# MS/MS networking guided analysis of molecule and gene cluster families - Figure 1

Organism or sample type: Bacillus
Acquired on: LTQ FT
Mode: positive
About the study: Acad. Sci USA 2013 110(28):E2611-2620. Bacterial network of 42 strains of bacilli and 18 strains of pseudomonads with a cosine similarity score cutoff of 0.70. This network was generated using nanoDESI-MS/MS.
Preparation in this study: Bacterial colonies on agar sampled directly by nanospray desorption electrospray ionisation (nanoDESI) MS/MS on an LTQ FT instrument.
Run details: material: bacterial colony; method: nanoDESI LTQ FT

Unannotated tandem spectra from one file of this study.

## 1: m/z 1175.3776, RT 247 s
Large (30-100%): 671.249, 689.230, 833.346, 851.354, 995.384, 1013.298, 1014.354, 1115.361, 1116.478
Medium (10-30%): 509.284, 527.296, 834.391, 852.349, 953.281, 996.378, 1055.332
Small (0-10%): 629.337, 672.332, 690.390, 791.361, 1157.376, 1158.338

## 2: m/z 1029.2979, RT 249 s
Large (30-100%): 868.281, 970.352, 971.327
Medium (10-30%): 706.241, 850.303, 867.246, 869.320, 972.382, 1012.202, 1013.248
Small (0-10%): 688.345, 689.521, 705.249, 707.391, 849.315, 851.266, 870.322, 910.323, 969.254, 983.890, 986.409, 1014.218

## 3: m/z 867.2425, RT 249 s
Large (30-100%): 705.314, 706.305, 707.367, 807.263, 808.301, 809.219, 849.603, 850.488, 851.451
Medium (10-30%): 525.190, 526.229, 543.134, 544.184, 687.188, 689.282, 719.273, 748.639, 810.332, 821.475, 822.581, 824.075, 852.535

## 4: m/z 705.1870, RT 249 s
Large (30-100%): 365.171, 543.265, 544.316, 545.533, 594.241, 646.348, 659.997, 661.313, 687.568, 688.454, 689.502, 690.440
Medium (10-30%): 505.037, 526.202, 537.412, 578.963, 589.204, 617.609, 645.404, 662.295, 663.305, 664.316

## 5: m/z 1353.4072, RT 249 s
Large (30-100%): 1029.361, 1191.314, 1293.357, 1294.385
Medium (10-30%): 867.314, 1011.341, 1030.317, 1173.363, 1174.384, 1192.327, 1233.370
Small (0-10%): 849.145, 1131.346, 1234.449, 1335.377, 1336.336

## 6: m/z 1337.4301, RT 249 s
Large (30-100%): 833.309, 851.387, 995.389, 1013.290, 1157.395, 1175.419, 1176.421, 1277.396, 1278.446
Medium (10-30%): 509.247, 671.323, 689.299, 852.446, 953.349, 996.388, 1014.438, 1115.370, 1158.413, 1217.428
Small (0-10%): 791.344, 834.441, 1319.479

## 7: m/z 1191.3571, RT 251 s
Large (30-100%): 1030.372, 1131.500, 1132.399, 1133.361, 1175.225
Medium (10-30%): 850.353, 867.244, 868.297, 869.443, 1011.346, 1012.347, 1029.390, 1031.467, 1134.221, 1174.036
Small (0-10%): 705.362, 1013.383, 1032.478, 1071.530, 1072.438, 1147.610, 1176.292

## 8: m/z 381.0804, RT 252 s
Large (30-100%): 362.385, 363.248
Medium (10-30%): 292.201, 309.248, 323.297
Small (0-10%): 187.238, 197.126, 251.181, 253.105, 281.096, 283.070, 293.206, 295.188, 319.170, 320.297, 321.334, 322.303, 335.388, 336.397, 337.412, 344.317, 364.206

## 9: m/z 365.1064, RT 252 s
Large (30-100%): 203.142, 305.108, 347.190
Medium (10-30%): 185.085, 247.296, 306.277, 307.345, 348.338
Small (0-10%): 223.198, 237.147, 245.118, 251.235, 252.281, 253.250, 263.147, 264.177, 317.330, 318.370, 319.394, 320.294, 321.345, 335.293

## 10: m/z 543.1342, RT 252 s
Large (30-100%): 526.551, 527.501, 528.627
Medium (10-30%): 403.368, 457.447, 459.533, 487.340, 498.669, 499.368, 501.566, 525.528
Small (0-10%): 375.136, 389.722, 415.277, 417.385, 429.671, 443.457, 445.388, 472.562, 483.471, 485.355, 486.435

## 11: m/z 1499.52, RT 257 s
Large (30-100%): 833.398, 851.285, 1013.427, 1157.375, 1175.413, 1176.399, 1319.440, 1337.420, 1338.482, 1439.408, 1440.459
Medium (10-30%): 834.421, 953.355, 995.292, 996.394, 1014.498, 1115.343, 1158.471, 1277.425, 1320.527, 1379.402, 1441.530

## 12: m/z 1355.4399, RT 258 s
Large (30-100%): 1174.432, 1192.444, 1294.542, 1295.457, 1337.317
Medium (10-30%): 690.501, 867.253, 966.631, 1011.632, 1012.490, 1030.466, 1175.332, 1191.497, 1193.287, 1194.455, 1207.733, 1293.862, 1296.571
Small (0-10%): 970.511, 1031.597, 1134.541, 1336.449

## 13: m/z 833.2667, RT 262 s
Large (30-100%): 509.217, 671.316
Medium (10-30%): 347.182
Small (0-10%): 510.257, 672.406, 689.233, 773.276, 815.233

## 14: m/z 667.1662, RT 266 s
Large (30-100%): 429.189
Medium (10-30%): 341.142, 355.151
Small (0-10%): 444.965, 650.167, 650.907

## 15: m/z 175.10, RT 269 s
Large (30-100%): 129.136
Medium (10-30%): 105.103, 131.139, 156.183
Small (0-10%): 146.137

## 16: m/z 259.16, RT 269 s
Large (30-100%): 175.112, 241.251
Medium (10-30%): 176.153, 185.153, 201.236, 217.267, 244.205
Small (0-10%): 103.137, 149.173, 157.144, 159.204, 163.190, 171.179, 177.201, 189.186, 198.065, 204.150, 213.141, 215.209, 223.234, 231.245, 242.131

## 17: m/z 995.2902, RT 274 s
Large (30-100%): 509.155, 671.295, 833.322
Medium (10-30%): 347.242, 672.390, 834.395, 851.340, 935.367, 977.118
Small (0-10%): 510.254, 669.310, 670.482, 773.330, 815.295, 831.559, 887.256, 893.049, 948.474, 978.191

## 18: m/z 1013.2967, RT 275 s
Large (30-100%): 672.299, 690.301, 834.455, 851.455, 852.368, 954.372
Medium (10-30%): 509.209, 510.378, 527.270, 528.320, 671.239, 689.273, 691.411, 833.330, 835.354, 853.387, 953.395, 955.456, 996.385
Small (0-10%): 347.129, 956.494, 997.484

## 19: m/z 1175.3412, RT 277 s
Large (30-100%): 833.349, 851.374, 995.340, 1013.387, 1014.351, 1115.374, 1116.414
Medium (10-30%): 509.250, 671.292, 672.370, 689.272, 834.337, 852.368, 996.380, 1015.382, 1117.372
Small (0-10%): 527.319, 690.324, 791.265, 953.367, 1055.442, 1157.379

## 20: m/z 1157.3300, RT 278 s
Large (30-100%): 671.252, 833.319, 995.360, 996.353
Medium (10-30%): 509.248, 672.306, 834.407, 1013.401, 1097.334, 1139.270
Small (0-10%): 347.224, 510.218, 815.320, 977.300, 994.494, 1098.368, 1109.850, 1110.658, 1138.131

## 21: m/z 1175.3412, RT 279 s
Large (30-100%): 671.168, 831.430, 832.528, 849.274, 851.471, 993.384, 1011.390, 1012.307, 1113.364, 1114.411, 1155.686
Medium (10-30%): 509.330, 669.144, 687.129, 833.410, 850.222, 951.437, 994.237, 1003.411, 1010.548, 1013.538, 1156.395

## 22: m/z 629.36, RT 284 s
Large (30-100%): 467.206, 509.146, 569.159
Medium (10-30%): 347.213, 570.266, 584.009, 610.087, 611.201, 612.206
Small (0-10%): 305.225, 407.218, 468.328, 510.195, 527.302, 542.779, 545.174, 557.017, 567.611, 582.370, 583.160, 584.894, 585.947

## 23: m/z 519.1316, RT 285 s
Large (30-100%): 281.124, 282.098, 503.414, 504.084
Medium (10-30%): 283.142, 298.959, 299.801, 505.100
Small (0-10%): 221.140, 298.307, 416.110, 461.227, 502.069

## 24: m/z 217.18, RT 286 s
Large (30-100%): 147.194, 199.162
Medium (10-30%): 143.153, 155.105, 159.105, 161.144, 173.155
Small (0-10%): 109.088, 111.083, 121.154, 123.079, 133.093, 134.129, 135.173, 160.124, 171.132, 188.039, 198.149

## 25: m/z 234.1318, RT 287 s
Large (30-100%): 117.147, 179.100
Medium (10-30%): 122.082, 215.188
Small (0-10%): 123.099, 171.220, 175.092, 177.197, 187.226, 191.187, 216.060, 217.205

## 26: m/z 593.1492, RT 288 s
Large (30-100%): 355.249, 356.229, 576.141, 577.343
Medium (10-30%): 347.204, 357.225, 433.314, 499.239, 505.302, 509.508, 510.552, 525.824, 527.053, 528.023, 532.084, 535.488, 536.164, 547.861, 549.007, 551.116, 565.521, 578.256

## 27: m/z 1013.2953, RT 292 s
Large (30-100%): 509.391, 669.255, 671.354, 687.258, 689.219, 831.265, 833.340, 849.295, 850.320, 851.361, 951.339, 952.450, 953.490, 993.370
Medium (10-30%): 525.253, 527.262, 688.225, 832.568, 847.308, 991.430, 992.603, 994.293

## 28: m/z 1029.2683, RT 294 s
Large (30-100%): 865.274, 967.284, 1008.586, 1009.345, 1010.296
Medium (10-30%): 689.391, 703.264, 833.368, 847.336, 849.253, 851.377, 866.312, 867.411, 968.353
Small (0-10%): 509.349, 671.197, 685.277, 687.267, 850.208, 966.124, 980.156, 981.316

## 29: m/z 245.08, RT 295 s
Large (30-100%): 189.161, 226.235, 227.173
Medium (10-30%): 171.207, 187.224, 228.231
Small (0-10%): 123.163, 129.139, 135.178, 139.120, 143.109, 149.184, 158.970, 169.053, 183.036, 191.242, 198.132, 199.190, 201.146, 203.206, 212.241, 217.106

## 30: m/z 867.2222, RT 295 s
Large (30-100%): 847.222, 848.358
Medium (10-30%): 523.211, 527.229, 611.931, 671.057, 685.347, 686.422, 687.420, 689.217, 702.498, 703.426, 704.411, 787.281, 804.286, 805.376, 806.439, 846.205
Small (0-10%): 507.260, 525.475, 556.002, 817.954

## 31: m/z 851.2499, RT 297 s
Large (30-100%): 525.195, 687.279, 789.375, 831.253
Medium (10-30%): 347.171, 465.217, 507.227, 509.165, 527.436, 669.236, 671.281, 688.247, 689.284
Small (0-10%): 437.303, 467.145, 526.735, 651.429, 653.644, 690.474, 803.701, 830.340, 832.531

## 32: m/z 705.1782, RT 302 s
Large (30-100%): 335.220, 509.436, 523.199, 525.125, 540.345, 579.001, 630.382, 684.735, 685.469
Medium (10-30%): 280.987, 363.286, 371.963, 452.713, 507.498, 519.895, 527.461, 532.139, 541.140, 543.090, 629.382, 632.612, 655.810

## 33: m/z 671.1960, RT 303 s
Large (30-100%): 342.944, 347.338, 430.126, 431.190, 432.357, 509.353, 653.474
Medium (10-30%): 357.406, 429.290, 433.203, 496.980, 510.316, 549.178, 555.460, 556.285, 581.458, 611.277, 625.334
Small (0-10%): 356.677, 511.383, 528.377, 654.195

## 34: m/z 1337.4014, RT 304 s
Large (30-100%): 641.286, 833.416, 850.456, 995.460, 1011.369, 1013.743, 1155.566, 1173.621, 1174.501, 1218.152, 1219.413, 1275.596, 1317.431
Medium (10-30%): 510.424, 525.458, 526.451, 688.889, 951.193, 1157.778, 1290.485, 1315.835, 1318.523

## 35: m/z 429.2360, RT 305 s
Large (30-100%): 341.194
Medium (10-30%): 342.125
Small (0-10%): 284.709, 316.255, 319.088, 344.253, 359.710, 412.373

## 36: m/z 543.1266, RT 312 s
Large (30-100%): 523.155, 524.118
Medium (10-30%): 283.145, 285.216, 365.095, 481.307, 507.041, 522.045, 540.836
Small (0-10%): 282.158, 284.186, 345.348, 360.987, 363.162, 379.355, 414.465, 472.203, 479.353, 495.020, 495.862, 508.147, 539.817

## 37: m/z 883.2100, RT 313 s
Large (30-100%): 865.406
Medium (10-30%): 705.174, 864.210, 866.415
Small (0-10%): 461.116, 525.488, 556.498, 687.459, 690.363, 706.004, 732.993, 736.288, 779.346, 785.762, 815.162, 818.377, 823.339, 837.458, 838.698, 839.749, 847.238, 848.248

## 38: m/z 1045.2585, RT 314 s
Large (30-100%): 1027.339
Medium (10-30%): 1026.267, 1028.459
Small (0-10%): 703.285, 865.499, 866.378, 867.375, 883.385, 984.485, 985.518, 1009.359

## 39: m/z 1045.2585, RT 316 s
Large (30-100%): 1025.325
Medium (10-30%): 983.359, 1024.421, 1026.356
Small (0-10%): 473.180, 718.205, 719.274, 880.590, 881.668, 882.518, 982.220, 984.493, 996.395, 997.618, 1007.371

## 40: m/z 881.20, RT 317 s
Large (30-100%): 834.764, 835.852, 862.655, 863.444
Medium (10-30%): 486.280, 522.181, 719.349, 795.852, 820.752, 845.873, 864.247
Small (0-10%): 373.266, 530.535, 649.360, 704.236, 739.595, 784.048, 801.250, 865.233

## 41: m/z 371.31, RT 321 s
Large (30-100%): 355.102
Medium (10-30%): 129.103, 147.016, 259.108
Small (0-10%): 241.133, 353.151

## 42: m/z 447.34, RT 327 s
Large (30-100%): 430.122, 431.109
Medium (10-30%): 429.390
Small (0-10%): 141.177, 149.192, 289.019, 307.242, 342.227, 343.059, 432.134

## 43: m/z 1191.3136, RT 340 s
Large (30-100%): 687.501, 865.055, 866.361, 1010.511, 1027.231, 1028.291, 1040.694, 1129.412, 1130.520, 1165.921, 1170.486, 1171.291, 1172.386
Medium (10-30%): 703.225, 847.366, 849.387, 916.041, 1020.906, 1111.624, 1113.379, 1126.509, 1128.330

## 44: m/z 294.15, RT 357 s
Large (30-100%): 277.051
Medium (10-30%): 275.247

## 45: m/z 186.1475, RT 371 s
Large (30-100%): 167.114, 169.090
Small (0-10%): 125.112, 157.097

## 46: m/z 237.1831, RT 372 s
Large (30-100%): 201.234, 219.207
Small (0-10%): 95.118, 159.172, 218.240

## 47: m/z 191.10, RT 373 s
Large (30-100%): 173.147
Medium (10-30%): 135.162
Small (0-10%): 100.973, 131.050, 143.985, 146.940, 150.142, 155.033, 163.197, 174.184

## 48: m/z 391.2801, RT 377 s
Large (30-100%): 149.051
Medium (10-30%): 167.108, 260.863, 279.012
Small (0-10%): 259.769

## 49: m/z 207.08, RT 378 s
Large (30-100%): 122.101
Medium (10-30%): 105.143, 131.113, 188.168

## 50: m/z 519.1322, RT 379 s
Large (30-100%): 281.200, 503.071
Medium (10-30%): 298.922
Small (0-10%): 221.214, 415.121

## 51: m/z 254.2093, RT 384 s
Large (30-100%): 235.225, 237.277
Medium (10-30%): 201.245, 219.265
Small (0-10%): 169.147, 197.116, 198.148, 207.202, 209.113, 217.153

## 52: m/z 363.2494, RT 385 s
Large (30-100%): 149.161, 246.228, 246.925
Medium (10-30%): 265.260
Small (0-10%): 167.094, 251.254, 345.180

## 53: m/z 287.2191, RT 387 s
Large (30-100%): 224.962, 269.219
Medium (10-30%): 125.035, 175.112, 187.191, 199.224, 203.151, 219.080, 223.071, 240.213, 241.088, 245.139, 270.135
Small (0-10%): 149.115, 156.157, 161.109, 177.227, 213.108, 217.164, 227.083, 231.211, 244.151

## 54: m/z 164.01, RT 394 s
Large (30-100%): 107.082, 145.102
Medium (10-30%): 135.138, 146.085
Small (0-10%): 101.119, 117.065

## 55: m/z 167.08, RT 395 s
Large (30-100%): 107.114, 109.070, 125.105
Medium (10-30%): 131.096
Small (0-10%): 120.141, 124.108, 138.037, 150.181

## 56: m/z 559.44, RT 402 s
Large (30-100%): 540.442, 541.494, 542.563
Medium (10-30%): 459.522, 475.288, 487.069, 499.357, 500.480, 501.547, 513.495, 514.467, 515.555
Small (0-10%): 390.468, 400.373, 446.275, 457.408, 471.551, 473.527, 489.696, 502.497, 529.587, 550.256

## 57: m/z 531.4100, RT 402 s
Large (30-100%): 512.585, 513.530, 514.462
Medium (10-30%): 387.408, 414.366, 446.391, 459.065, 470.959, 472.454, 473.543, 474.706, 485.366, 486.411, 487.377
Small (0-10%): 361.290, 418.861, 445.352, 459.969, 469.874, 471.736, 495.536, 511.166

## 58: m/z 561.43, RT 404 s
Large (30-100%): 542.382, 543.111, 543.799
Medium (10-30%): 267.284, 275.237, 351.251, 408.401, 416.277, 420.388, 439.848, 476.942, 527.645, 530.350
Small (0-10%): 323.307, 368.730, 379.303, 381.210, 414.205, 436.462, 459.486, 513.298, 525.333

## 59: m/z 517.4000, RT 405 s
Large (30-100%): 472.142, 472.980, 498.299, 499.193, 499.870
Medium (10-30%): 221.257, 337.059, 341.264, 398.861, 402.968, 427.033, 433.773, 434.887, 445.236, 449.013, 450.149, 460.698, 470.264, 473.833, 483.480, 484.857, 501.027

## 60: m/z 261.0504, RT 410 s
Large (30-100%): 107.126, 243.192
Medium (10-30%): 176.127, 185.076, 187.161, 201.223, 205.246, 225.266, 242.209
Small (0-10%): 109.149, 121.061, 133.119, 159.173, 171.177, 175.227, 177.163, 183.182, 186.219, 203.244, 213.926, 233.291, 244.296

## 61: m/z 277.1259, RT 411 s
Large (30-100%): 256.238, 257.206
Medium (10-30%): 215.168, 216.162, 239.241
Small (0-10%): 82.912, 121.135, 155.179, 161.128, 163.167, 175.095, 187.232, 191.228, 192.220, 196.917, 201.174, 213.173, 217.265, 233.196, 247.295, 258.289, 259.159

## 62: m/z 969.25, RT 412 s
Large (30-100%): 282.047, 646.457, 807.235, 859.697, 884.277, 885.867, 908.462, 909.447, 939.433, 952.355
Medium (10-30%): 593.233, 645.043, 856.753, 857.870, 869.587, 910.507, 923.977, 924.852, 926.982, 932.830, 950.298, 951.168

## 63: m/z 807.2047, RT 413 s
Large (30-100%): 747.224, 748.170, 760.991, 788.174, 788.919, 789.796
Medium (10-30%): 483.183, 685.654, 687.407, 689.233, 708.924, 717.040, 719.304, 721.983, 722.951, 723.767, 724.758, 738.883, 739.956, 761.836, 762.766, 763.843
